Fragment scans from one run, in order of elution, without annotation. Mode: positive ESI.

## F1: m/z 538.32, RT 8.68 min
241.1432|999 239.1276|846 197.1172|699 195.1016|281 299.0614|219 179.1065|206 133.0860|175 113.0600|171 240.1309|135 177.0909|93 151.1117|90 300.0617|84 301.0590|59 167.0555|58

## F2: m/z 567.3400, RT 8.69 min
241.1433|999 239.1276|630 197.1172|562 133.0860|481 179.1066|320 225.1120|235 151.1118|200 242.1467|157 195.1016|139 240.1313|116 177.1125|102 198.1208|80 178.0916|80 181.0859|77

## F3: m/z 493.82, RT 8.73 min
239.1277|999 195.1017|419 241.1434|230 197.1174|167 240.1310|157 133.0860|137 177.0909|115 149.0962|55 196.1050|44 113.0599|44 179.1068|40 121.1014|33 177.1120|30 167.1067|29

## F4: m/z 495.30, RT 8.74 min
239.1275|999 241.1433|599 197.1172|480 195.1015|434 240.1309|178 133.0860|164 179.1067|124 177.0910|118 113.0600|117 242.1467|71 149.0959|63 151.1119|62 196.1051|58 198.1204|49

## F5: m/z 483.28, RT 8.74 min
113.0600|999 133.0860|416 106.0523|154 167.0702|114 141.0909|89 177.1122|86 114.0633|67 481.2614|46 209.1534|45 281.1742|27 185.0809|27 191.1433|27 154.0989|27 157.0850|24

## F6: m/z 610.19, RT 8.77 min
241.1431|999 355.0694|803 133.0860|786 239.1272|669 285.0092|658 197.1171|481 239.0946|444 299.0612|401 225.1118|354 179.1064|338 356.0695|257 151.1115|200 177.1121|180 286.0095|150

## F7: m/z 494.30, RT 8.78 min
239.1276|999 241.1433|596 197.1172|473 195.1016|422 240.1311|138 179.1066|128 133.0860|126 177.0910|108 113.0600|106 149.0962|59 151.1117|51 196.1050|47 121.1014|32 177.1122|30

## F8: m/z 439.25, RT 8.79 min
113.0600|999 106.0522|378 133.0860|270 167.0702|237 105.0444|170 114.0632|74 185.0807|68 183.0650|44 177.1122|41 437.2390|41 273.1324|32 114.0916|31 227.0911|30 139.0753|29

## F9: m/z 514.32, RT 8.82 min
173.0597|999 133.0860|766 113.0601|458 217.0859|186 157.0860|184 177.1123|171 141.0909|154 153.0910|150 167.0702|104 209.1535|102 154.0989|52 281.1742|49 131.0705|43 134.0895|43

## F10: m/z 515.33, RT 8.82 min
173.0597|999 133.0860|649 113.0600|414 217.0858|240 157.0859|145 153.0911|121 177.1119|112 174.0627|98 141.0908|78 167.0700|62 134.0896|47 367.2109|42 131.0707|41 209.1536|36

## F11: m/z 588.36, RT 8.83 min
133.0860|999 173.0597|396 175.0754|396 177.1124|204 219.1021|189 241.1427|151 239.1274|150 157.0858|145 242.1471|122 243.1216|113 197.1169|109 217.0854|98 139.0754|91 134.0896|80

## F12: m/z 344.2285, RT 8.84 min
98.9847|999 89.0603|199 174.9922|145 133.0861|71 176.9892|31 114.0917|30 175.0756|20 116.9951|19 105.0339|15 225.1120|13 113.0601|11 87.0447|11 107.0859|11 127.0757|10

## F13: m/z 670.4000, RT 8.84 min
241.1431|999 239.1276|907 197.1172|523 195.1015|229 179.1065|223 240.1311|134 151.1117|120 177.0909|110 369.1896|69 149.0960|64 177.1121|56 359.0285|48 360.0286|45 283.1536|43

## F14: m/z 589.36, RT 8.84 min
133.0860|999 587.3038|358 175.0754|336 173.0596|249 177.1123|245 219.1022|176 157.0861|136 239.1275|113 178.0913|98 139.0756|85 134.0899|82 241.1442|73 217.0859|57 131.0707|56

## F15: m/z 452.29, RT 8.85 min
197.1172|999 241.1432|918 113.0600|224 179.1066|220 133.0860|143 242.1467|142 198.1205|129 151.1116|96 106.0522|78 239.1277|67 167.0701|52 169.1221|52 180.1099|34 177.1121|33

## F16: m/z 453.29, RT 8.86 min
197.1173|999 241.1433|894 113.0601|256 179.1067|228 242.1467|155 133.0860|149 198.1206|141 151.1117|108 106.0523|101 173.0598|85 167.0704|63 169.1223|48 105.0445|38 123.1171|34

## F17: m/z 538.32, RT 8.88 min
239.1277|999 241.1433|943 197.1173|681 195.1017|347 299.0616|191 179.1068|180 133.0861|150 240.1312|145 113.0600|140 177.0910|107 151.1118|92 300.0626|70 149.0962|56 167.0556|54

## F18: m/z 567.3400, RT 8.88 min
241.1433|999 197.1172|555 239.1276|529 133.0860|337 179.1066|303 225.1121|219 151.1117|177 242.1465|167 181.0861|147 195.1015|138 240.1310|108 198.1205|81 177.0918|79 177.1123|76

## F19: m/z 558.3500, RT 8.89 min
173.0598|999 133.0860|479 157.0860|249 217.0860|243 177.1124|123 153.0911|96 167.0704|55 155.0704|40 239.1270|38 134.0894|31 131.0705|30 178.0912|29 189.0910|29 255.1371|27

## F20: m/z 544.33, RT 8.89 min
113.0601|999 133.0860|223 173.0597|99 175.0756|99 114.0633|70 177.1125|49 157.0860|40 219.1014|37 241.1428|28 242.1476|23 197.1164|23 243.1488|22 217.0861|19 198.1201|18

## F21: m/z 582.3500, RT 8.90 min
241.1434|999 239.1277|900 197.1173|675 195.1017|268 179.1067|205 133.0861|178 240.1310|124 151.1118|104 177.0911|94 149.0962|52 177.1123|49 169.1223|47 285.1698|41 123.1172|35

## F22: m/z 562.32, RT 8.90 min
175.0755|999 173.0598|686 133.0860|683 219.1016|315 201.0911|209 177.1125|163 217.0856|147 176.0786|120 174.0633|110 547.3122|79 545.2957|68 239.1273|57 367.2109|54 220.1047|50

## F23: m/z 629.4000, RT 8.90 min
241.1434|999 197.1173|622 179.1068|218 133.0860|182 242.1467|175 151.1117|144 239.1278|115 173.0599|99 198.1206|94 240.1313|86 177.1124|53 169.1222|45 285.1693|45 195.1013|40

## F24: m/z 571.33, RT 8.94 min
133.0860|999 569.3135|333 167.0703|249 177.1126|217 241.1431|170 239.1275|158 197.1169|127 178.0914|117 185.0809|94 242.1467|89 225.1117|83 134.0894|78 131.0703|76 201.0909|73

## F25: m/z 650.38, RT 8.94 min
175.0754|999 173.0597|714 219.1017|407 367.2114|215 177.1122|204 217.0862|172 201.0914|165 241.1431|146 635.3636|108 209.1537|102 174.0631|98 239.1274|94 197.1175|93 369.1906|91

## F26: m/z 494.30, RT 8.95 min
241.1433|999 197.1173|889 239.1277|447 179.1067|212 195.1017|193 113.0600|172 133.0861|116 151.1118|105 240.1312|67 177.0910|53 169.1224|42 149.0961|30 123.1173|29 177.1117|26

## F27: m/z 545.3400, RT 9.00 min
113.0601|999 543.2775|265 133.0861|262 175.0755|93 114.0634|81 173.0599|74 177.1126|54 219.1022|40 157.0862|36 217.0854|20 134.0893|16 139.0754|16 121.0650|15 159.0439|13

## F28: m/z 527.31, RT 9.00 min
113.0601|999 133.0861|555 167.0704|161 177.1125|142 141.0911|112 525.2867|76 114.0634|74 209.1537|66 241.1435|51 181.0860|50 197.1173|49 185.0812|47 154.0991|38 134.0896|37

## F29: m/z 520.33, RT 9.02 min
239.1277|999 195.1017|312 177.0910|163 133.0860|162 299.0616|131 240.1310|129 175.0756|109 149.0962|98 121.1014|57 113.0602|45 201.0909|44 300.0622|42 167.1068|39 193.1226|38

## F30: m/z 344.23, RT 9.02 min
98.9847|999 174.9923|366 89.0603|322 133.0861|211 176.9891|76 106.0524|70 175.0755|48 251.0000|44 177.1123|40 167.0703|40 114.0918|31 252.9970|28 113.0603|24 87.0447|21

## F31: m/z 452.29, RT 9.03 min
197.1172|999 241.1432|892 106.0523|465 113.0600|431 167.0703|328 133.0860|323 179.1065|192 239.1278|161 242.1467|150 198.1205|146 151.1118|110 168.0737|79 185.0808|74 177.1125|59

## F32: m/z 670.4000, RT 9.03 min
241.1433|999 239.1277|933 197.1173|552 195.1016|240 179.1066|215 240.1310|148 151.1118|132 177.0910|118 149.0961|83 369.1902|60 283.1527|53 177.1122|52 193.1220|44 359.0281|44

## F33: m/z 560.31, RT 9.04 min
173.0598|999 175.0754|831 133.0860|450 219.1015|266 217.0860|242 201.0909|177 174.0633|130 177.1122|110 545.2959|72 157.0859|58 167.0708|46 153.0912|43 367.2106|40 189.0908|39

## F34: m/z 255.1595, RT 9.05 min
209.1537|999 255.1588|440 89.0603|438 153.0910|394 191.1431|234 123.1171|222 175.0755|221 98.9847|202 109.1016|199 57.0708|182 105.0340|166 133.0862|164 210.1570|152 69.0707|115

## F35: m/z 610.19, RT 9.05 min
241.1433|999 239.1277|717 197.1173|469 133.0860|459 355.0697|428 285.0094|361 179.1066|277 299.0614|253 239.0950|242 151.1117|174 195.1017|140 356.0705|140 225.1122|124 177.1124|111

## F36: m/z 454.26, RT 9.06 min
113.0601|999 241.1434|200 197.1173|195 133.0861|170 106.0524|154 167.0703|65 173.0599|51 179.1066|45 242.1469|36 198.1209|35 177.1122|28 185.0809|24 151.1120|20 157.0860|19

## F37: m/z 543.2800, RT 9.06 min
113.0601|999 543.2777|769 241.1435|421 242.1469|419 197.1173|367 198.1206|246 133.0861|239 179.1067|109 173.0598|98 114.0633|83 180.1099|78 175.0755|69 151.1118|66 243.1486|62

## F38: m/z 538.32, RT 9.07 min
239.1277|999 241.1434|377 195.1016|368 197.1173|253 240.1310|167 133.0861|117 177.0910|110 179.1067|68 149.0961|62 113.0600|52 196.1051|39 299.0616|30 121.1014|29 151.1116|29

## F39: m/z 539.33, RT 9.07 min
239.1276|999 241.1434|494 195.1016|346 197.1173|330 240.1310|182 177.0910|122 133.0860|117 179.1066|102 113.0601|81 149.0960|58 242.1470|57 196.1049|56 151.1118|51 198.1204|33

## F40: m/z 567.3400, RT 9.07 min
241.1433|999 197.1172|616 239.1277|598 179.1067|317 133.0860|236 151.1118|181 242.1469|159 195.1017|159 240.1312|117 177.0910|90 149.0962|72 198.1208|72 123.1171|71 169.1223|71

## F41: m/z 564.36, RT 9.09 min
239.1276|999 133.0860|406 175.0754|342 195.1015|254 177.0909|143 240.1310|132 219.1017|126 149.0960|106 201.0910|95 177.1122|90 121.1015|68 176.0788|62 193.1224|48 547.3119|40

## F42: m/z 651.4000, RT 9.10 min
175.0755|999 239.1277|912 219.1017|448 177.1123|230 173.0598|198 241.1434|188 195.1017|182 367.2115|174 201.0911|165 649.3197|149 197.1172|137 177.0909|130 281.1744|129 176.0788|123

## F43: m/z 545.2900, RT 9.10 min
545.2927|999 113.0600|925 543.2776|662 133.0859|234 175.0754|96 173.0596|85 114.0634|74 177.1124|52 219.1013|51 157.0862|34 241.1436|26 242.1459|22 239.1276|19 217.0856|19

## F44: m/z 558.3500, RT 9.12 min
173.0597|999 133.0860|481 217.0859|222 157.0859|180 177.1122|120 153.0910|74 141.0910|58 167.0703|57 129.0912|39 209.1529|35 134.0896|33 131.0703|33 281.1740|27 303.1226|26

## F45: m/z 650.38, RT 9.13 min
175.0754|999 173.0598|742 219.1017|462 367.2116|254 217.0860|220 177.1122|193 201.0910|188 239.1277|154 369.1894|134 176.0787|131 241.1429|129 174.0632|124 635.3628|109 197.1170|106

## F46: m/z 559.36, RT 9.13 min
173.0597|999 133.0860|409 217.0857|224 157.0860|154 174.0630|105 177.1123|88 141.0910|55 367.2109|49 153.0909|48 167.0703|37 209.1535|35 189.0906|34 131.0704|34 218.0894|29

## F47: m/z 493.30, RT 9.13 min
239.1276|999 195.1016|421 133.0860|327 106.0523|211 113.0601|173 167.0703|154 240.1309|131 177.0909|105 105.0445|100 177.1121|61 149.0961|60 197.1171|47 196.1050|42 241.1438|41

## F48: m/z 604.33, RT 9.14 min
173.0598|999 175.0754|750 133.0860|429 219.1015|311 217.0859|250 201.0911|156 174.0631|135 367.2113|125 157.0859|121 177.1120|110 589.3223|82 239.1275|62 189.0909|48 145.0648|44

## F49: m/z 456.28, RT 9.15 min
113.0600|999 106.0522|233 133.0860|178 167.0701|137 114.0633|66 173.0597|62 175.0752|52 105.0338|36 177.1124|29 185.0807|26 139.0755|26 157.0861|24 102.0683|21 219.1014|20

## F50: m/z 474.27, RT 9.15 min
175.0754|999 133.0860|858 173.0598|739 106.0523|526 167.0702|372 201.0910|371 113.0600|315 105.0338|277 219.1016|262 177.1124|232 176.0790|148 217.0858|148 105.0444|144 174.0631|103

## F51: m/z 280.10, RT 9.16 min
149.0233|999 179.0000|771 160.9894|300 176.9845|212 113.0600|138 118.9427|130 136.9532|128 158.9738|127 150.0266|96 183.0777|81 180.0025|57 90.9482|45 130.9790|30 197.0105|29

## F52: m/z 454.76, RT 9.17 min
113.0601|999 106.0523|408 167.0703|284 133.0860|180 197.1171|80 173.0598|68 241.1435|68 185.0808|49 114.0633|36 175.0754|32 177.1124|32 168.0738|31 242.1469|27 139.0756|27

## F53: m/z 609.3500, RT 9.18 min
241.1431|999 239.1271|989 355.0694|604 133.0860|567 197.1171|519 285.0092|489 239.0946|335 299.0613|289 179.1065|261 195.1016|209 151.1116|183 240.1314|159 177.0905|153 356.0702|138

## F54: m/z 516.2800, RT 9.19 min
173.0599|999 175.0754|842 201.0913|622 133.0860|505 219.1016|269 113.0601|247 217.0857|227 174.0634|158 367.2079|87 177.1124|55 435.2037|42 167.0706|40 145.0650|35 277.1794|33

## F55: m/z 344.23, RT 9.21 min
98.9847|999 174.9922|379 89.0603|174 133.0861|127 176.9891|79 251.0001|52 175.0754|40 252.9969|30 114.0917|23 177.1120|21 113.0601|15 116.9951|14 105.0338|13 123.1172|10

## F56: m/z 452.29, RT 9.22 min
106.0523|999 167.0703|774 197.1172|360 241.1433|341 133.0860|324 113.0600|258 239.1275|137 185.0810|130 179.1067|80 139.0753|66 229.1070|61 273.1329|58 198.1207|52 177.1124|51

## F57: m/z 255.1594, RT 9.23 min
209.1537|999 255.1588|485 89.0603|387 153.0911|307 98.9847|240 57.0708|216 191.1431|213 123.1171|212 109.1016|209 210.1571|159 133.0862|154 69.0707|133 237.1484|122 167.1067|105

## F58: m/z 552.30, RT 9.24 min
133.0861|999 239.1277|578 241.1434|560 197.1172|443 177.1122|258 141.0910|219 195.1017|206 209.1537|197 183.0653|196 167.0701|155 179.1066|152 271.1174|125 227.0910|123 281.1745|114

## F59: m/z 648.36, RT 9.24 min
173.0598|999 175.0755|674 219.1016|309 217.0860|261 347.1122|166 367.2118|162 201.0912|140 174.0632|121 177.1122|105 239.1276|97 633.3487|69 189.0909|64 145.0650|49 348.1157|49

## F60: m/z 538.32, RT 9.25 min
241.1433|999 197.1173|732 239.1277|571 179.1067|198 195.1017|197 113.0600|126 133.0861|114 151.1119|96 240.1313|85 299.0613|59 177.0911|58 169.1224|44 149.0962|35 177.1123|30

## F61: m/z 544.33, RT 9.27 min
113.0601|999 133.0860|273 173.0598|164 175.0754|156 241.1436|127 197.1169|112 242.1470|93 243.1480|81 198.1203|77 114.0634|69 219.1016|65 177.1127|55 199.1230|52 179.1067|41

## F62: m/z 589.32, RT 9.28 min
589.3192|999 587.3040|780 133.0860|511 175.0754|246 173.0598|240 219.1015|124 177.1126|106 241.1429|59 217.0861|50 157.0859|43 159.0442|37 239.1273|37 134.0897|37 174.0629|35

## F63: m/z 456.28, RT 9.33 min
113.0601|999 133.0860|157 106.0523|106 114.0634|73 167.0703|73 173.0599|67 175.0753|63 105.0338|37 177.1125|29 219.1019|20 157.0858|19 139.0755|13 103.0758|13 134.0891|11

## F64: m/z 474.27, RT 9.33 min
106.0523|999 167.0703|780 175.0754|736 133.0860|696 173.0598|605 113.0600|267 219.1013|194 105.0339|190 201.0912|179 177.1126|146 185.0808|141 217.0863|98 174.0630|97 176.0789|95

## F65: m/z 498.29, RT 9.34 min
113.0601|999 197.1172|668 241.1433|667 133.0860|228 179.1067|182 173.0598|176 106.0523|173 242.1466|134 151.1118|105 198.1208|98 167.0704|90 169.1223|47 123.1172|40 177.1126|38

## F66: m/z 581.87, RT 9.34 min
239.1277|999 195.1017|314 241.1434|229 240.1310|145 197.1174|140 177.0910|113 133.0860|96 149.0961|67 283.1536|42 179.1068|40 196.1051|39 121.1015|28 167.1067|27 193.1223|27

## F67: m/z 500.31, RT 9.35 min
113.0601|999 133.0860|202 106.0523|113 173.0598|111 175.0754|97 114.0634|78 105.0340|54 167.0703|50 177.1127|35 219.1013|28 157.0862|26 131.0702|21 201.0909|20 185.0808|17

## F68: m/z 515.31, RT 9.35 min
173.0598|999 133.0860|405 217.0860|211 113.0601|204 167.0703|178 174.0631|112 177.1124|81 185.0810|74 273.1340|63 303.1223|55 229.1067|50 153.0911|44 317.1608|30 172.0914|28

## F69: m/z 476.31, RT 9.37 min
106.0523|999 167.0702|793 133.0860|497 175.0754|308 113.0600|225 239.1277|157 185.0807|136 105.0338|105 177.1122|94 168.0735|89 219.1016|87 201.0909|87 139.0754|74 195.1018|62

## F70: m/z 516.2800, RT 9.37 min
173.0598|999 175.0754|779 201.0911|723 133.0861|444 219.1019|224 217.0860|223 113.0601|201 167.0704|179 174.0631|121 177.1119|100 185.0810|89 273.1334|65 157.0650|46 153.0906|45

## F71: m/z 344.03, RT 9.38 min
98.9846|999 174.9922|378 89.0603|216 133.0860|160 176.9890|76 175.0753|69 251.0000|50 177.1121|29 114.0916|27 252.9968|26 105.0338|21 113.0601|19 87.0447|15 116.9951|15

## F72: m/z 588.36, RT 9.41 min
241.1433|999 133.0860|913 242.1467|899 197.1172|684 243.1487|682 173.0597|544 198.1206|500 175.0754|472 179.1064|280 199.1230|273 219.1014|251 177.1125|196 180.1100|187 151.1116|171

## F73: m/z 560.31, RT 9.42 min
173.0600|999 175.0755|758 133.0861|403 201.0911|337 219.1018|269 217.0861|238 174.0632|128 177.1122|100 545.2958|70 167.0705|57 367.2119|51 189.0910|41 218.0895|40 239.1276|37

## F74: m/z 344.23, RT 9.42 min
98.9847|999 174.9923|389 89.0603|140 133.0861|110 176.9891|82 251.0001|53 175.0753|46 252.9970|30 114.0917|20 177.1121|19 116.9950|15 113.0601|15 105.0339|14

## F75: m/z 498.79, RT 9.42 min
113.0601|999 106.0524|421 241.1434|376 197.1173|348 133.0861|284 173.0598|223 167.0703|180 242.1467|104 179.1067|93 198.1206|76 175.0755|63 151.1117|58 185.0808|58 105.0340|57

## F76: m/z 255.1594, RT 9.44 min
209.1537|999 255.1587|522 89.0603|365 153.0910|253 123.1171|236 98.9847|218 191.1430|214 109.1016|198 57.0707|195 210.1571|164 133.0861|138 69.0707|134 237.1484|117 149.1327|110

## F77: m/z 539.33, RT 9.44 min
241.1432|999 197.1172|863 179.1066|247 113.0600|139 242.1467|132 151.1117|117 239.1277|114 198.1206|87 133.0860|72 169.1223|46 195.1018|34 123.1170|27 285.1692|26 180.1102|21

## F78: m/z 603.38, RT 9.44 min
173.0597|999 133.0860|505 217.0858|270 157.0858|150 177.1121|134 141.0911|115 174.0633|92 209.1536|83 281.1740|59 367.2111|54 154.0990|54 191.1430|38 237.1486|38 134.0896|38

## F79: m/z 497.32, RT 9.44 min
241.1433|999 197.1173|948 106.0523|534 113.0601|394 133.0860|320 167.0703|319 179.1067|218 173.0598|178 242.1467|161 151.1118|138 198.1207|133 185.0809|70 169.1224|70 240.1315|55

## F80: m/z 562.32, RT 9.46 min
175.0755|999 173.0598|732 133.0860|578 201.0911|474 219.1017|327 177.1124|155 217.0859|151 174.0631|123 176.0787|122 547.3108|101 202.0944|77 545.2958|74 220.1050|56 239.1275|48

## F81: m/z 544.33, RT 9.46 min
113.0601|999 133.0861|292 173.0598|217 175.0755|173 197.1172|160 241.1433|157 242.1467|153 198.1207|131 243.1491|117 114.0633|84 219.1016|74 199.1231|70 177.1125|61 179.1066|51

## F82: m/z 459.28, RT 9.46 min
113.0601|999 133.0860|527 114.0634|155 175.0754|125 177.1125|115 105.0339|100 167.0704|49 134.0894|41 293.1377|38 102.0679|36 219.1013|36 457.2408|34 443.2274|33 103.0758|31

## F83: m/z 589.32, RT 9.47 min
589.3196|999 587.3047|271 133.0861|243 173.0598|128 175.0756|125 219.1019|62 177.1121|59 241.1432|44 242.1469|31 197.1169|27 198.1196|23 217.0862|22 134.0893|20 157.0858|20

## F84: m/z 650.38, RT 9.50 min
175.0755|999 173.0598|827 219.1016|434 217.0861|220 201.0911|215 367.2115|190 177.1124|184 239.1278|143 176.0788|124 241.1431|120 174.0632|118 197.1172|117 635.3648|93 633.3480|76

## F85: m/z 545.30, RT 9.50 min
113.0601|999 545.2932|962 133.0860|358 175.0754|219 173.0598|193 543.2777|92 219.1017|88 114.0633|79 177.1125|70 201.0915|56 217.0860|40 174.0633|39 167.0702|36 157.0863|31

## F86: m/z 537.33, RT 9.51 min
239.1278|999 299.0616|410 195.1017|338 133.0861|237 240.1313|126 167.0704|124 300.0621|117 113.0601|112 167.0557|94 344.9761|85 177.0911|84 301.0594|72 149.0451|67 177.1124|66

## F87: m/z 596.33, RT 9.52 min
133.0861|999 241.1433|607 239.1275|512 197.1173|436 285.0093|251 183.0654|221 177.1124|220 286.0096|194 209.1537|190 179.1067|177 227.0912|175 195.1017|171 287.0068|161 271.1170|154

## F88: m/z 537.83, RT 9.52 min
241.1433|999 197.1173|794 239.1278|706 299.0615|293 195.1017|246 133.0861|222 179.1067|204 113.0601|178 300.0622|99 240.1310|97 167.0704|91 151.1118|90 177.0911|76 167.0556|70

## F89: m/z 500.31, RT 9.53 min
113.0601|999 106.0523|266 133.0860|261 167.0703|231 173.0597|140 175.0756|121 105.0339|74 114.0633|64 177.1129|44 219.1018|41 185.0808|35 139.0753|32 157.0860|29 168.0737|28

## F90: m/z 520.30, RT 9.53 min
299.0614|999 175.0755|944 239.1275|838 133.0860|817 113.0600|382 167.0703|342 300.0619|297 201.0910|292 219.1016|282 167.0556|278 344.9759|237 195.1016|212 177.1124|186 149.0449|171

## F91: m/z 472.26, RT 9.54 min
173.0598|999 175.0755|743 113.0601|724 133.0860|392 217.0860|203 105.0339|197 106.0523|190 219.1013|168 201.0911|151 167.0704|141 174.0632|139 177.1121|92 114.0633|45 189.0909|35

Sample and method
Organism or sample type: Theonella swinhoei
Mass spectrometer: Q Exactive
Study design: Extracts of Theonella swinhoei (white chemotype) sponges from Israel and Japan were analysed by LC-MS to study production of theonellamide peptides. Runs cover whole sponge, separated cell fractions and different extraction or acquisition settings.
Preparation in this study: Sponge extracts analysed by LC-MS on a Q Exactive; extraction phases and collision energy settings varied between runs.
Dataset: Theonella swinhoei (white chemotype)
Repository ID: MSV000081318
